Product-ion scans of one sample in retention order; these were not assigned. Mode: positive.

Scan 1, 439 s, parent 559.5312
Large (above 40% of base peak): 124.080, 133.085, 177.112, 293.042
Medium (10-40%): 102.066, 144.076, 146.093, 155.099, 166.090, 168.107, 188.103, 199.125, 210.117, 221.138, 243.151, 265.166, 484.098
Small (below 10%): 117.090, 131.069, 175.096, 178.116, 190.120, 221.119, 232.128, 254.144, 264.026, 276.156, 294.048, 309.024, 309.190, 485.103

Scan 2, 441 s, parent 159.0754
Large (above 40% of base peak): 128.061
Medium (10-40%): 115.053, 117.069, 127.053, 129.066, 155.060
Small (below 10%): 102.045, 116.059, 126.045

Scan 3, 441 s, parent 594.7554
Large (above 40% of base peak): 102.066, 124.080, 133.085, 177.112
Medium (10-40%): 146.093, 155.098, 166.090, 168.107, 188.103, 199.125, 221.138, 243.151, 265.165
Small (below 10%): 117.090, 131.070, 134.089, 144.076, 175.096, 178.115, 190.119, 210.117, 212.134, 309.189

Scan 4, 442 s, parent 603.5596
Large (above 40% of base peak): 102.066, 124.080, 133.085, 146.093, 155.098, 177.112
Medium (10-40%): 166.089, 168.107, 190.120, 199.125, 221.138, 243.152, 265.165
Small (below 10%): 111.072, 117.090, 131.069, 134.089, 144.076, 175.096, 178.115, 188.103, 210.117, 212.133, 232.130, 254.142, 279.840, 287.175, 309.191

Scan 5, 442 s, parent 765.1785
Large (above 40% of base peak): 133.085, 177.112
Medium (10-40%): 102.066, 117.090, 124.080, 146.093, 155.098, 166.089, 168.107, 188.103, 199.125, 221.138, 232.130, 243.152, 265.164, 309.189, 765.179
Small (below 10%): 113.059, 131.069, 134.088, 144.076, 175.096, 190.121, 210.116, 212.131, 235.792, 236.127, 254.143, 276.156, 279.821

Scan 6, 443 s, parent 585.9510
Large (above 40% of base peak): 102.066, 124.080, 133.085, 146.093, 177.112
Medium (10-40%): 144.076, 155.099, 166.089, 168.107, 188.102, 199.124, 210.116, 221.138, 243.151, 265.164
Small (below 10%): 117.090, 131.070, 134.089, 157.065, 190.120, 212.133, 232.129, 254.143, 287.174, 293.042, 309.190, 345.868

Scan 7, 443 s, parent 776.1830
Large (above 40% of base peak): 133.085, 177.112
Medium (10-40%): 102.066, 117.090, 124.080, 131.070, 144.076, 146.092, 155.099, 166.090, 168.107, 188.103, 190.120, 199.125, 210.117, 221.139, 243.151, 265.165, 776.192
Small (below 10%): 113.058, 161.117, 175.096, 212.134, 219.122, 221.118, 232.131, 234.146, 236.133, 254.141, 279.820, 287.176, 309.192, 323.864, 324.200, 331.188, 441.269

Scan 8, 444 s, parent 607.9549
Large (above 40% of base peak): 102.066, 124.080, 133.085, 177.112
Medium (10-40%): 146.093, 155.099, 166.090, 168.107, 188.103, 199.125, 221.138, 243.150, 265.164
Small (below 10%): 111.071, 117.089, 131.070, 134.089, 144.077, 175.096, 178.115, 190.120, 210.117, 232.130, 254.144, 309.190

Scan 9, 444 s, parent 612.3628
Large (above 40% of base peak): 102.066, 124.080, 133.085, 146.093, 177.112
Medium (10-40%): 144.076, 155.099, 166.090, 168.107, 188.103, 190.120, 199.125, 210.116, 221.138, 243.151, 265.165, 610.007, 610.338
Small (below 10%): 117.090, 131.069, 134.089, 175.096, 212.131, 232.129, 254.141, 309.190, 610.676

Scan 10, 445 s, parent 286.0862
Large (above 40% of base peak): 117.069, 129.069, 157.064, 182.096, 198.221, 272.032
Medium (10-40%): 103.053, 104.048, 107.048, 112.021, 115.053, 118.072, 121.028, 128.061, 141.071, 155.084, 165.069, 181.091, 182.025, 192.088, 193.094, 197.039, 201.050, 207.107, 208.108, 211.145, 215.035, 226.252, 244.040, 247.054, 258.058, 263.052, 269.258, 273.033, 286.087
Small (below 10%): 199.032

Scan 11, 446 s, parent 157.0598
Large (above 40% of base peak): 128.061
Medium (10-40%): 115.053, 127.053, 129.067, 155.060
Small (below 10%): 102.046, 126.045

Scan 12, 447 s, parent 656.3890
Large (above 40% of base peak): 102.066, 124.080, 133.085, 177.112
Medium (10-40%): 117.090, 144.076, 146.093, 155.098, 166.090, 168.106, 188.103, 190.120, 199.125, 210.116, 221.138, 232.129, 243.151, 265.164, 654.033, 654.365
Small (below 10%): 131.070, 134.089, 175.097, 212.132, 221.118, 254.143, 276.156, 287.175, 309.190, 353.216, 654.700

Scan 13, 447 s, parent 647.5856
Large (above 40% of base peak): 124.080, 133.085, 177.112
Medium (10-40%): 102.066, 117.090, 144.076, 146.093, 155.099, 166.090, 168.107, 188.103, 190.120, 199.125, 210.116, 221.138, 232.130, 243.152, 265.164
Small (below 10%): 131.069, 134.089, 175.096, 178.116, 212.133, 221.118, 235.793, 254.143, 276.157, 279.820, 287.171, 309.190

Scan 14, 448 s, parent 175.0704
Large (above 40% of base peak): 128.061
Medium (10-40%): 115.053, 117.069, 127.053, 129.068, 155.060, 157.064
Small (below 10%): 118.072

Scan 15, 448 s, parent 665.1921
Large (above 40% of base peak): 102.066, 124.080, 133.085, 177.112
Medium (10-40%): 144.076, 146.093, 155.098, 166.089, 168.106, 188.103, 190.120, 199.125, 210.116, 221.139, 243.151, 265.164
Small (below 10%): 117.090, 131.070, 134.088, 175.097, 212.134, 219.122, 232.129, 254.142, 276.156, 279.819, 287.175, 309.191

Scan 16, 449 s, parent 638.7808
Large (above 40% of base peak): 124.080, 133.085, 177.112
Medium (10-40%): 102.066, 144.075, 146.093, 155.098, 166.091, 168.107, 188.104, 190.120, 199.125, 221.138, 243.151, 265.165, 330.113
Small (below 10%): 117.090, 131.069, 175.095, 178.115, 210.116, 212.133, 232.131, 254.141, 309.190

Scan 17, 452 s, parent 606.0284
Large (above 40% of base peak): 102.066, 124.080, 133.085, 177.112
Medium (10-40%): 144.076, 146.093, 155.098, 166.090, 168.107, 188.103, 190.120, 199.125, 221.138, 243.152, 265.164
Small (below 10%): 111.072, 117.090, 131.070, 134.089, 175.097, 210.116, 212.133, 232.129, 254.143, 309.190

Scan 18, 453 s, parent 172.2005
Large (above 40% of base peak): 115.053, 117.069, 128.062, 129.068
Medium (10-40%): 106.998, 116.060, 155.062, 157.065
Small (below 10%): 95.048, 97.993, 98.972, 105.044, 111.038, 112.989, 113.037, 116.988, 123.090, 127.054, 130.070, 130.940, 131.082, 156.047, 156.067

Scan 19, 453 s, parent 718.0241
Large (above 40% of base peak): 124.080, 133.085, 177.112
Medium (10-40%): 102.067, 117.089, 144.076, 146.093, 155.098, 166.090, 168.107, 188.102, 199.125, 210.116, 221.138, 232.129, 243.151, 254.141, 299.165
Small (below 10%): 131.070, 134.089, 161.117, 175.094, 190.119, 211.115, 212.131, 221.118, 235.795, 251.049, 265.165, 276.157, 279.820, 298.168, 301.841, 309.188, 345.869, 716.407

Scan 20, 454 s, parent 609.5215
Large (above 40% of base peak): 102.066, 124.080, 133.085, 177.112
Medium (10-40%): 144.076, 146.093, 155.099, 166.090, 168.107, 190.120, 199.125, 221.138, 243.152, 265.164
Small (below 10%): 117.090, 131.070, 134.089, 175.096, 178.115, 188.104, 210.116, 212.133, 232.130, 254.143, 309.190, 353.218

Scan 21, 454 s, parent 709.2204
Large (above 40% of base peak): 124.080, 133.085, 146.093, 177.112
Medium (10-40%): 102.066, 144.076, 155.098, 166.090, 168.107, 188.102, 190.121, 199.126, 210.117, 221.138, 232.129, 243.151, 265.165, 309.191
Small (below 10%): 117.089, 131.070, 134.088, 149.084, 161.117, 175.097, 206.776, 211.114, 212.132, 219.122, 235.795, 235.814, 251.047, 254.144, 276.156, 279.820, 301.844, 353.219

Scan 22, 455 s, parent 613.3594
Large (above 40% of base peak): 102.066, 124.080, 133.085, 146.093, 177.112
Medium (10-40%): 117.090, 144.077, 155.099, 166.090, 168.107, 188.103, 190.120, 199.125, 210.116, 221.139, 243.151, 265.165
Small (below 10%): 111.072, 131.069, 134.089, 175.096, 178.116, 193.111, 232.129, 254.143, 276.155, 309.191

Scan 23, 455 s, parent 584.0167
Large (above 40% of base peak): 102.066, 124.080, 133.085, 146.093, 155.098, 177.112
Medium (10-40%): 144.076, 166.090, 168.107, 188.103, 199.124, 210.116, 221.137, 243.151, 265.165, 299.166
Small (below 10%): 117.090, 131.069, 134.088, 178.115, 190.120, 212.134, 221.117, 232.129, 254.143, 279.821, 300.167, 309.188

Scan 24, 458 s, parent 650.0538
Large (above 40% of base peak): 102.066, 124.080, 133.085, 177.112
Medium (10-40%): 117.090, 144.076, 146.093, 155.098, 166.090, 168.106, 188.103, 199.125, 221.138, 243.152, 265.164
Small (below 10%): 131.070, 134.087, 175.097, 190.120, 210.116, 212.133, 221.117, 222.141, 232.129, 254.142, 276.155, 301.842, 309.189, 351.082

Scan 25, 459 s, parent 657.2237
Large (above 40% of base peak): 102.066, 124.080, 133.085, 146.093, 177.112
Medium (10-40%): 117.090, 131.070, 144.076, 155.098, 166.090, 168.107, 188.102, 190.120, 199.125, 221.138, 243.151, 254.143, 265.164, 309.190
Small (below 10%): 113.058, 134.089, 175.098, 178.115, 193.112, 210.116, 212.132, 232.129, 276.155, 353.217

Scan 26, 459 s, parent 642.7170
Large (above 40% of base peak): 102.066, 124.080, 133.085, 177.112
Medium (10-40%): 117.090, 144.076, 146.093, 155.098, 166.089, 168.106, 188.103, 190.120, 199.125, 221.138, 243.151, 265.164
Small (below 10%): 111.072, 113.059, 131.069, 134.088, 175.095, 178.113, 210.116, 212.133, 232.130, 254.143, 309.190, 639.355, 639.610, 639.857

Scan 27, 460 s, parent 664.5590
Large (above 40% of base peak): 124.079, 133.085, 177.112
Medium (10-40%): 102.066, 117.090, 144.077, 146.093, 155.099, 166.090, 168.107, 188.103, 190.119, 199.125, 210.116, 221.139, 243.151
Small (below 10%): 131.069, 134.088, 175.096, 178.115, 212.133, 232.128, 254.143, 265.164, 276.155, 309.191, 353.213

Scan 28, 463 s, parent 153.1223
Large (above 40% of base peak): 103.052, 128.061
Medium (10-40%): 95.048, 104.056, 105.043, 106.988, 127.053, 129.063
Small (below 10%): 101.005, 101.991, 105.068, 107.085, 108.990, 109.009, 109.097, 109.997, 110.036, 114.073, 115.053, 117.006, 117.069, 129.044, 131.048, 134.865, 136.113, 145.068, 150.051, 151.038

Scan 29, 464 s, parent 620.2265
Large (above 40% of base peak): 102.066, 124.080, 133.085
Medium (10-40%): 144.076, 146.093, 155.098, 166.090, 177.113
Small (below 10%): 111.072, 115.073, 117.090, 134.088, 168.107, 188.102, 190.120, 199.126, 221.139

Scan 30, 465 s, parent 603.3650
Large (above 40% of base peak): 102.066, 124.080, 133.085, 177.112
Medium (10-40%): 117.090, 144.076, 146.093, 155.099, 166.090, 168.106, 188.102, 221.139
Small (below 10%): 111.071, 113.059, 115.075, 134.088, 135.090, 199.123, 210.116

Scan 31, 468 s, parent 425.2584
Large (above 40% of base peak): 277.214, 302.245
Medium (10-40%): 232.135, 250.144, 278.215, 303.229, 320.256, 321.259, 363.264, 364.246, 408.234, 425.261
Small (below 10%): 110.020, 117.068, 149.137, 158.045, 159.045, 159.080, 176.114, 183.029, 197.095, 197.125, 215.108, 216.108, 241.122, 279.216, 304.236, 319.193, 336.222, 336.248, 337.218, 365.250, 388.147, 396.332, 407.184, 409.241

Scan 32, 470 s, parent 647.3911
Large (above 40% of base peak): 102.066, 124.080, 133.085, 177.112
Medium (10-40%): 144.076, 146.093, 155.098, 166.090, 168.107, 221.138
Small (below 10%): 111.073, 113.059, 115.074, 117.090, 131.070, 134.089, 188.104, 190.121, 199.124, 210.116, 232.129, 254.141, 265.165

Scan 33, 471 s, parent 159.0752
Large (above 40% of base peak): 115.053
Medium (10-40%): 105.068, 116.060, 117.068, 128.060, 129.067, 144.057
Small (below 10%): 103.053, 106.073, 106.992, 116.978, 118.071, 127.054, 131.050, 131.086, 141.068, 142.067, 144.088, 155.058, 156.173

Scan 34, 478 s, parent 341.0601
Large (above 40% of base peak): 106.064, 301.069
Medium (10-40%): 101.948, 105.033, 107.067, 114.090, 126.983, 134.957, 135.091, 146.060, 150.128, 152.037, 154.967, 170.049, 184.052, 197.050, 201.056, 212.050, 241.042, 244.036, 247.140, 253.155, 265.021, 268.035, 286.048, 292.161, 295.000, 296.023, 299.018, 299.150, 302.075, 306.180, 320.183, 329.185, 329.679, 330.188

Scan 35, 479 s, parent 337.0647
Large (above 40% of base peak): 106.064
Medium (10-40%): 101.949, 103.052, 109.100, 114.089, 134.956, 142.089, 179.963, 185.165, 187.107, 198.075, 292.226, 294.996, 301.072, 320.182, 322.285, 329.185
Small (below 10%): 95.048, 95.085, 97.065, 99.061, 109.991, 130.085, 147.112, 150.054, 155.047, 180.073, 199.034, 229.087, 229.126, 239.140, 242.182, 261.155, 275.135, 290.076, 320.691

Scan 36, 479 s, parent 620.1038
Large (above 40% of base peak): 102.066, 124.080, 133.085, 323.052
Medium (10-40%): 117.090, 144.076, 146.093, 155.098, 166.090, 168.107, 177.112
Small (below 10%): 111.071, 115.074, 131.069, 134.088, 175.095, 188.102, 190.119, 199.126, 210.116, 221.138, 232.128, 254.143, 320.180, 324.054, 329.185

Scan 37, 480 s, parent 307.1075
Large (above 40% of base peak): 116.015, 136.973, 162.022
Medium (10-40%): 95.085, 102.053, 105.069, 106.063, 112.021, 117.069, 118.065, 129.068, 130.066, 131.084, 134.979, 135.091, 144.012, 154.079, 154.983, 161.042, 170.097, 173.130, 209.080, 213.049, 214.055, 215.054, 227.177, 248.175, 253.062, 267.137, 269.040, 270.040, 271.048, 303.078, 304.079
Small (below 10%): 133.058, 242.045

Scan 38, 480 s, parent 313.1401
Large (above 40% of base peak): 135.091, 197.060, 208.052, 254.058, 282.051
Medium (10-40%): 111.094, 118.066, 120.081, 129.070, 136.973, 138.968, 152.061, 153.069, 154.163, 155.049, 168.057, 180.057, 190.159, 195.046, 196.051, 199.181, 212.046, 223.035, 224.047, 225.054, 226.063, 227.175, 233.166, 236.048, 240.043, 264.041, 268.033, 270.148, 271.060, 285.040, 300.063

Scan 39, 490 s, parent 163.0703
Large (above 40% of base peak): 135.080, 152.063
Medium (10-40%): 104.997, 105.027, 107.048, 109.063, 115.053, 116.053, 116.908, 116.970, 117.058, 120.054, 121.074, 129.071, 133.033, 134.037, 135.052, 138.936, 139.054, 140.058, 141.069, 144.080, 145.093, 150.047, 151.051, 151.952, 152.099, 155.059
Small (below 10%): 103.055, 108.052, 118.946, 123.003, 124.096, 126.999, 133.063, 138.044

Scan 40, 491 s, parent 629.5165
Large (above 40% of base peak): 102.066, 124.080, 133.085
Medium (10-40%): 117.090, 146.093, 155.099, 177.111
Small (below 10%): 113.058, 115.074, 131.069, 134.088, 166.090, 168.107, 175.097, 221.137, 315.161, 337.141, 629.521

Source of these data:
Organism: Photorhabdus or Xenorhabdus
MS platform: impact
Preparation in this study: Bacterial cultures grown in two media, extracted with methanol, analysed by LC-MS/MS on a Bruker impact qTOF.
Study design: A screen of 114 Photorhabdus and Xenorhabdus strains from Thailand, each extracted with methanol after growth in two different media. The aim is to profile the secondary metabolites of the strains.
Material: bacterial culture extract
Method: Bruker impact qTOF LC-MS/MS
Extract: methanol
Title: PhotoXeno Thai screen
Tags: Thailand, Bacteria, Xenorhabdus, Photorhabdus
